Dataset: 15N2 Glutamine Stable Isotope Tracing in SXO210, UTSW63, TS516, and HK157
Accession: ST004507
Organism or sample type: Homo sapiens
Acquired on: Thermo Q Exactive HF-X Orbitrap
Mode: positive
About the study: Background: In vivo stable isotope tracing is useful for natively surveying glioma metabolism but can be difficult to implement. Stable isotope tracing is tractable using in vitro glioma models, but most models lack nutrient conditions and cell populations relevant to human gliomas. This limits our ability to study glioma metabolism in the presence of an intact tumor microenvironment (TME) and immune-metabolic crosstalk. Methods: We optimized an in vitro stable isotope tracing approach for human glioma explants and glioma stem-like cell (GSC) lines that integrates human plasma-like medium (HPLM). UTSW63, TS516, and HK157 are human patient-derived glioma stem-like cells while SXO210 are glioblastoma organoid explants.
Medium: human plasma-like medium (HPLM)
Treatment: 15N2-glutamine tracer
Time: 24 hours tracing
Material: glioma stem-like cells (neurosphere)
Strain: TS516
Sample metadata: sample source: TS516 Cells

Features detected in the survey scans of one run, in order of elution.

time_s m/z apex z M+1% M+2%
818 352.970 4.5e4 - - -
818 339.969 4.5e4 - - -
818 668.814 4.1e4 - - -
818 395.943 2.7e4 - - -
818 438.882 2.6e4 - - -
818 175.033 2.6e4 - - -
819 454.813 1.2e5 - - -
819 377.933 5.4e4 - - -
819 228.232 4.7e4 - - -
819 477.872 4.4e4 - - -
819 169.133 4.2e4 - - -
819 314.145 4.1e4 - - -
819 112.075 3.5e4 - - -
819 180.086 2.8e4 - - -
820 311.944 1.4e5 - - -
820 316.949 5.9e4 - - -
820 262.887 5.4e4 - - -
820 470.787 4.5e4 - - -
820 109.101 4.0e4 - - -
820 207.158 4.0e4 - - -
820 334.910 3.8e4 - - -
823 296.925 8.6e4 - - -
823 226.179 5.7e4 - - -
823 195.122 3.7e4 - - -
823 378.873 3.4e4 - - -
823 328.160 2.5e4 - - -
824 375.936 3.6e5 - - -
824 170.128 3.3e5 - - -
824 240.010 2.8e5 - - -
824 171.112 2.1e5 - - -
824 464.141 2.1e5 1 35 -
824 162.076 6.1e4 - - -
824 392.873 5.8e4 - - -
824 130.061 5.0e4 - - -
824 200.893 4.0e4 - - -
824 690.793 3.8e4 - - -
824 110.060 3.7e4 - - -
824 345.086 3.7e4 - - -
824 166.086 3.5e4 - - -
824 160.096 3.4e4 - - -
824 206.066 3.2e4 - - -
825 369.121 1.0e5 - - -
825 378.899 8.8e4 - - -
825 358.959 8.0e4 - - -
825 216.011 7.4e4 - - -
825 111.091 7.1e4 - - -
825 391.875 6.1e4 - - -
825 375.007 5.2e4 - - -
825 262.977 4.6e4 - - -
825 90.074 4.6e4 - - -
825 151.115 4.0e4 - - -
825 145.008 4.0e4 - - -
825 193.133 3.5e4 - - -
825 422.863 3.2e4 - - -
826 95.085 9.1e4 - - -
826 115.086 4.0e4 - - -
826 404.175 3.7e4 - - -
826 250.037 3.6e4 - - -
826 373.954 3.5e4 - - -
826 294.876 3.3e4 - - -
826 411.918 3.0e4 - - -
826 454.905 2.6e4 - - -
827 224.830 9.1e4 - - -
827 315.969 9.1e4 - - -
827 310.200 5.4e4 - - -
827 265.007 4.5e4 - - -
827 383.216 3.5e4 - - -
827 336.943 3.2e4 - - -
827 221.071 2.9e4 - - -
827 393.907 2.8e4 - - -
829 452.879 2.8e5 1 26 -
829 215.027 3.1e4 - - -
829 141.065 3.0e4 - - -
829 674.759 2.8e4 - - -
830 171.149 4.6e5 - - -
830 150.112 3.2e5 - - -
830 353.954 1.2e5 1 23 -
830 100.075 8.1e4 - - -
830 357.925 6.7e4 - - -
830 240.994 5.3e4 - - -
830 274.993 4.8e4 - - -
830 331.943 4.5e4 - - -
830 262.110 4.2e4 - - -
830 398.849 3.6e4 - - -
831 335.944 2.0e5 - - -
831 281.966 1.7e5 - - -
831 554.814 6.9e4 - - -
831 88.112 6.2e4 - - -
831 706.767 5.0e4 - - -
831 112.895 3.5e4 - - -
831 139.050 3.4e4 - - -
831 237.992 3.1e4 - - -
832 374.902 4.1e5 - - -
832 81.070 1.9e5 - - -
832 122.078 6.7e4 - - -
832 376.970 6.1e4 - - -
832 312.899 5.4e4 - - -
832 376.899 5.2e4 - - -
832 122.073 3.3e4 - - -
832 115.094 3.1e4 - - -
833 315.078 8.5e4 - - -
833 163.017 7.3e4 - - -
833 465.145 4.3e4 - - -
833 124.085 3.3e4 - - -
833 184.073 2.9e4 - - -
833 195.087 2.7e4 - - -
833 337.933 2.7e4 - - -
834 264.010 1.2e5 - - -
834 290.268 3.5e4 - - -
834 139.987 3.0e4 - - -
834 300.860 2.7e4 - - -
836 164.091 3.1e4 - - -
836 311.133 3.0e4 - - -
836 143.106 2.8e4 - - -
837 496.866 7.1e4 - - -
837 138.058 6.7e4 - - -
837 376.935 6.0e4 - - -
837 90.074 5.5e4 - - -
837 184.919 4.7e4 - - -
837 454.876 3.5e4 - - -
837 214.983 3.3e4 - - -
837 533.837 2.8e4 - - -
837 186.029 2.6e4 - - -
838 468.853 2.6e5 - - -
838 258.021 1.0e5 - - -
838 239.026 9.9e4 - - -
838 317.987 9.7e4 - - -
838 334.960 9.5e4 - - -
838 199.038 6.6e4 - - -
838 375.902 6.5e4 - - -
838 207.017 6.1e4 - - -
838 556.852 5.2e4 - - -
838 388.991 4.2e4 - - -
838 245.070 4.1e4 - - -
838 180.086 4.0e4 - - -
838 199.998 3.7e4 - - -
838 268.132 3.4e4 - - -
838 281.050 3.3e4 - - -
839 179.060 1.7e5 - - -
839 298.993 1.5e5 - - -
839 281.037 4.1e4 - - -
839 274.943 3.4e4 - - -
839 107.085 3.0e4 - - -
840 434.866 3.9e4 - - -
840 355.010 3.1e4 - - -
840 438.883 3.1e4 - - -
840 223.000 2.9e4 - - -
840 105.042 2.7e4 - - -
841 446.118 3.9e5 - - -
843 179.990 4.0e4 - - -
843 390.981 3.3e4 - - -
844 317.933 1.6e5 - - -
844 222.083 7.0e4 - - -
844 85.051 2.9e4 - - -
844 204.097 2.7e4 - - -
844 134.117 2.6e4 - - -
845 88.021 3.6e4 - - -
846 131.081 4.4e5 - - -
846 120.047 4.9e4 - - -
846 164.929 3.2e4 - - -
846 300.940 2.9e4 - - -
846 122.073 2.8e4 - - -
847 368.894 7.5e4 - - -
847 517.863 3.0e4 - - -
847 294.917 2.9e4 - - -
848 495.881 6.1e4 - - -
848 96.044 6.0e4 - - -
848 90.074 5.4e4 - - -
848 118.065 3.8e4 - - -
848 151.096 2.9e4 - - -
850 74.060 1.1e5 - - -
850 113.071 5.8e4 - - -
850 318.933 3.3e4 - - -
850 158.165 2.8e4 - - -
851 141.113 1.1e5 - - -
851 163.037 3.8e4 - - -
851 213.159 3.7e4 - - -
851 224.062 3.5e4 - - -
851 360.863 3.3e4 - - -
851 122.088 2.9e4 - - -
851 460.820 2.7e4 - - -
852 74.097 9.6e4 - - -
852 418.891 3.7e4 - - -
852 322.076 3.3e4 - - -
852 178.986 2.7e4 - - -
852 84.064 2.7e4 - - -
852 263.081 2.6e4 - - -
853 149.023 3.3e5 - - -
853 275.977 2.1e5 - - -
853 122.106 6.5e4 - - -
853 185.050 5.5e4 - - -
853 422.863 3.2e4 - - -
853 395.943 2.8e4 - - -
853 186.081 2.8e4 - - -
854 390.876 3.2e5 - - -
854 314.917 1.2e5 - - -
854 183.061 6.8e4 - - -
854 307.017 5.6e4 - - -
854 335.014 5.5e4 - - -
854 145.007 4.5e4 - - -
854 536.858 4.1e4 - - -
854 193.133 3.0e4 - - -
854 82.945 2.9e4 - - -
854 254.979 2.8e4 - - -
854 276.195 2.6e4 - - -
855 122.083 7.6e4 - - -
855 197.016 4.9e4 - - -
855 233.967 4.6e4 - - -
855 149.044 3.9e4 - - -
855 186.038 3.9e4 - - -
855 252.048 3.7e4 - - -
855 297.081 3.6e4 - - -
855 115.086 3.1e4 - - -
857 355.069 8.4e4 - - -
857 552.832 4.7e4 - - -
857 206.066 3.3e4 - - -
857 195.087 3.2e4 - - -
857 169.133 3.1e4 - - -
857 185.987 3.0e4 - - -
858 122.056 7.1e4 - - -
858 112.895 3.6e4 - - -
858 168.945 3.4e4 - - -
858 117.065 3.3e4 - - -
858 120.023 3.2e4 - - -
859 123.055 3.3e5 - - -
859 373.944 3.1e4 - - -
859 186.029 3.0e4 - - -
859 365.206 2.9e4 - - -
859 454.856 2.8e4 - - -
859 235.080 2.8e4 - - -
859 194.997 2.7e4 - - -
859 144.982 2.7e4 - - -
860 367.910 9.7e4 - - -
860 346.981 6.9e4 - - -
860 299.060 4.3e4 - - -
860 150.026 2.7e4 - - -
861 171.149 4.5e5 - - -
861 144.023 1.9e5 - - -
861 385.152 1.0e5 1 26 -
861 126.055 6.3e4 - - -
861 484.827 6.0e4 - - -
861 469.852 5.4e4 - - -
861 158.012 3.9e4 - - -
861 810.740 3.6e4 - - -
861 802.754 3.6e4 - - -
861 296.101 3.1e4 - - -
861 194.102 3.1e4 - - -
861 459.915 2.9e4 - - -
861 473.900 2.9e4 - - -
861 480.851 2.8e4 - - -
861 370.121 2.8e4 - - -
863 463.145 3.2e5 - - -
863 198.000 2.4e5 - - -
863 223.063 1.9e5 - - -
863 357.980 6.7e4 - - -
863 122.106 6.3e4 - - -
863 826.714 3.2e4 - - -
863 143.106 3.0e4 - - -
863 674.760 3.0e4 - - -
863 786.781 2.9e4 - - -
864 447.114 2.6e5 - - -
864 431.083 1.1e5 - - -
864 224.831 6.2e4 - - -
864 570.788 6.2e4 - - -
864 186.081 2.9e4 - - -
864 107.085 2.8e4 - - -
864 312.943 2.8e4 - - -
864 511.856 2.6e4 - - -
864 89.079 2.6e4 - - -
865 74.060 2.6e5 - - -
865 257.037 1.3e5 - - -
865 248.034 7.6e4 - - -
865 85.028 3.4e4 - - -
865 202.068 3.2e4 - - -
865 456.811 3.0e4 - - -
865 221.070 3.0e4 - - -
865 676.798 2.8e4 - - -
865 293.097 2.7e4 - - -
866 250.050 4.4e5 1 11 -
866 298.943 3.4e5 - - -
866 203.052 1.3e5 - - -
866 180.044 5.7e4 - - -
866 219.026 4.2e4 - - -
866 232.061 3.8e4 - - -
866 394.874 3.6e4 - - -
866 352.936 3.5e4 - - -
866 149.059 3.3e4 - - -
866 454.904 2.7e4 - - -
866 313.112 2.7e4 - - -
866 130.061 2.6e4 - - -
867 170.128 2.6e5 - - -
867 213.098 1.0e5 - - -
867 372.099 5.1e4 - - -
867 494.848 3.8e4 - - -
867 432.084 3.0e4 - - -
867 355.010 2.7e4 - - -
868 136.061 1.8e5 - - -
868 269.017 9.1e4 - - -
868 122.106 6.1e4 - - -
868 77.071 4.8e4 - - -
868 337.941 3.7e4 - - -
868 299.923 3.1e4 - - -
868 139.050 3.1e4 - - -
868 276.977 2.9e4 - - -
868 371.117 2.8e4 - - -
868 104.107 2.7e4 - - -
868 510.837 2.6e4 - - -
870 163.017 8.6e4 - - -
870 200.058 5.7e4 - - -
870 159.112 2.7e4 - - -
885 120.023 2.5e4 - - -
886 73.047 6.4e4 - - -
886 73.047 2.8e4 - - -
887 81.070 4.1e5 - - -
887 162.033 5.9e4 - - -
887 145.007 3.1e4 - - -
894 132.076 3.6e5 - - -
894 338.340 4.7e4 1 25 -
895 147.076 7.0e4 - - -
895 148.060 3.3e4 - - -
901 81.044 2.9e5 - - -
901 124.087 1.2e5 1 10 -
902 123.079 4.0e4 - - -
904 149.044 2.7e5 - - -
904 90.073 6.8e4 - - -
905 84.081 2.0e5 - - -
905 221.024 4.7e4 - - -
906 145.122 2.6e4 - - -
911 101.059 5.3e4 - - -
912 241.091 2.0e5 - - -
912 73.047 1.4e5 - - -
912 98.071 5.7e4 - - -
914 221.077 8.0e4 - - -
914 238.114 3.0e4 - - -
914 299.078 2.9e4 - - -
915 312.132 1.5e5 - - -
916 280.121 3.2e4 - - -
916 228.021 2.9e4 - - -
920 221.092 5.0e4 - - -
920 390.123 3.9e4 - - -
921 180.974 3.3e4 - - -
922 209.028 8.7e4 - - -
922 145.018 6.4e4 - - -
922 112.050 4.6e4 - - -
922 466.138 3.0e4 - - -
923 240.094 2.7e5 - - -
923 240.097 1.1e5 - - -
923 224.829 9.3e4 - - -
923 101.059 8.4e4 - - -
923 330.157 8.2e4 - - -
923 375.094 7.6e4 - - -
924 210.990 7.7e4 - - -
924 388.152 7.0e4 - - -
924 187.029 6.9e4 - - -
924 151.041 5.6e4 - - -
924 238.110 5.5e4 - - -
924 199.180 5.5e4 - - -
924 147.076 5.3e4 - - -
924 295.008 4.7e4 - - -
924 140.001 4.3e4 - - -
924 251.054 4.3e4 - - -
924 148.065 4.3e4 - - -
924 157.122 4.0e4 - - -
924 150.047 3.9e4 - - -
924 144.065 3.4e4 - - -
924 137.059 2.7e4 - - -
924 92.774 2.7e4 - - -
926 163.018 4.8e5 - - -
926 209.011 4.3e5 - - -
926 73.047 3.4e5 - - -
926 73.065 2.7e5 - - -
926 208.031 2.3e5 - - -
926 198.097 2.1e5 - - -
926 143.106 1.9e5 - - -
926 136.021 1.8e5 - - -
926 388.126 1.3e5 1 36 -
926 109.101 1.3e5 - - -
926 76.039 9.5e4 - - -
926 150.112 9.2e4 - - -
926 127.111 9.0e4 - - -
926 210.011 8.4e4 - - -
926 295.112 7.2e4 - - -
926 151.024 5.0e4 - - -
926 406.172 4.9e4 - - -
926 269.017 4.5e4 - - -
926 99.044 4.4e4 - - -
926 141.091 4.2e4 - - -
926 150.026 3.6e4 - - -
926 115.072 3.3e4 - - -
926 167.106 3.0e4 - - -
926 80.308 3.0e4 - - -
927 102.091 2.9e5 - - -
927 282.049 2.4e5 - - -
927 205.028 2.1e5 - - -
927 164.091 1.8e5 - - -
927 329.159 1.2e5 - - -
927 90.073 1.1e5 - - -
927 73.065 9.5e4 - - -
927 314.112 9.1e4 - - -
927 132.084 9.0e4 - - -
